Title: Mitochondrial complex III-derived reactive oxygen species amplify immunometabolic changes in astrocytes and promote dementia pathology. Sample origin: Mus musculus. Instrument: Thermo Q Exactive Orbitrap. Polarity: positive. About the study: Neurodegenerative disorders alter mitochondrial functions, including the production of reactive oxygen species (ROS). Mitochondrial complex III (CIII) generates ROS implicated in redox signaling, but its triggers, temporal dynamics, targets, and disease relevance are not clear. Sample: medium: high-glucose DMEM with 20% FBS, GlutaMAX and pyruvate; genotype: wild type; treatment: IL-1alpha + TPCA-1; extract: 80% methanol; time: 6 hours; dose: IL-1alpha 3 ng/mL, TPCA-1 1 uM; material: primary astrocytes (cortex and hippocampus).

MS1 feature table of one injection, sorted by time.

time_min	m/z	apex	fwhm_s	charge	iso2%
10.29	214.049	2.3e5	9	-	-
10.29	475.050	1.9e5	6	-	-
10.29	307.025	1.8e5	12	-	-
10.29	376.068	1.1e5	6	-	-
10.29	110.023	9.8e4	8	-	-
10.29	267.049	8.7e4	7	-	-
10.29	495.075	8.0e4	7	-	-
10.29	385.003	7.5e4	6	-	-
10.29	168.032	6.1e4	6	-	-
10.29	102.091	6.1e4	10	-	-
10.29	118.082	5.9e4	8	-	-
10.29	128.107	5.9e4	8	-	-
10.29	98.060	5.5e4	26	-	-
10.29	320.217	4.4e4	8	-	-
10.29	202.107	4.2e4	8	-	-
10.31	366.030	4.2e5	6	-	-
10.31	152.031	2.7e5	7	-	-
10.31	491.044	2.0e5	6	-	-
10.31	298.037	1.5e5	9	-	-
10.31	328.054	1.5e5	6	-	-
10.31	257.023	1.4e5	6	-	-
10.31	365.104	1.1e5	11	-	-
10.31	99.055	9.7e4	15	-	-
10.31	159.157	8.7e4	12	-	-
10.31	188.004	8.4e4	7	-	-
10.31	237.195	7.5e4	26	-	-
10.31	366.042	6.8e4	5	-	-
10.31	338.181	5.6e4	7	-	-
10.31	229.129	5.2e4	8	-	-
10.31	137.082	5.0e4	8	-	-
10.31	368.152	4.9e4	7	-	-
10.31	246.108	4.6e4	5	-	-
10.31	172.116	3.9e4	6	-	-
10.33	89.107	4.2e5	25	-	-
10.33	151.047	3.5e5	7	-	-
10.33	278.065	3.0e5	7	-	-
10.33	382.037	2.3e5	6	-	-
10.33	382.025	1.9e5	7	-	-
10.33	469.076	1.2e5	7	-	-
10.33	308.090	1.0e5	18	-	-
10.33	507.037	9.2e4	5	-	-
10.33	507.053	8.4e4	5	-	-
10.33	97.039	8.3e4	24	-	-
10.33	404.019	8.1e4	6	-	-
10.33	110.031	8.1e4	6	-	-
10.33	142.086	7.6e4	8	-	-
10.33	136.075	7.6e4	10	-	-
10.33	165.113	6.9e4	11	-	-
10.33	246.181	6.2e4	8	-	-
10.33	300.047	5.8e4	5	-	-
10.33	159.076	5.8e4	7	-	-
10.33	126.066	5.4e4	8	-	-
10.33	144.102	4.8e4	13	-	-
10.33	155.010	3.5e4	8	-	-
10.35	230.186	3.1e5	9	-	-
10.35	312.116	2.8e5	7	-	-
10.35	294.059	2.0e5	5	-	-
10.35	126.016	1.2e5	5	-	-
10.35	420.014	1.1e5	19	-	-
10.35	82.048	5.1e4	18	-	-
10.35	218.186	4.5e4	6	-	-
10.37	485.070	3.5e5	5	-	-
10.37	190.107	3.0e5	19	-	-
10.37	219.097	2.9e5	5	-	-
10.37	128.070	2.7e5	21	-	-
10.37	194.084	2.6e5	11	-	-
10.37	336.086	1.6e5	6	-	-
10.37	144.077	1.6e5	9	-	-
10.37	245.080	1.4e5	7	-	-
10.37	360.055	1.3e5	5	-	-
10.37	106.086	1.1e5	8	-	-
10.37	184.180	8.4e4	8	-	-
10.39	398.032	4.0e5	6	-	-
10.39	367.149	3.2e5	12	-	-
10.39	376.050	3.0e5	11	-	-
10.39	251.123	2.8e5	8	-	-
10.39	273.018	2.6e5	6	-	-
10.39	264.107	2.5e5	6	-	-
10.39	215.069	2.5e5	8	-	-
10.39	102.128	2.0e5	32	-	-
10.39	330.138	1.5e5	8	-	-
10.39	108.011	1.5e5	5	-	-
10.39	775.070	1.3e5	12	-	-
10.39	90.091	8.8e4	11	-	-
10.39	105.110	7.8e4	11	-	-
10.39	295.000	7.1e4	5	-	-
10.41	180.086	4.2e5	12	-	-
10.41	366.132	3.0e5	7	-	-
10.41	399.023	2.6e5	4	-	-
10.41	234.097	2.4e5	6	-	-
10.41	229.066	2.0e5	18	-	-
10.41	189.030	1.7e5	14	-	-
10.41	585.550	1.3e5	9	-	-
10.41	126.028	1.1e5	6	-	-
10.43	126.017	3.2e5	6	-	-
10.43	126.026	2.7e5	11	-	-
10.43	88.112	2.6e5	31	-	-
10.43	787.073	2.6e5	8	-	-
10.43	505.047	1.9e5	19	-	-
10.43	876.068	1.9e5	7	-	-
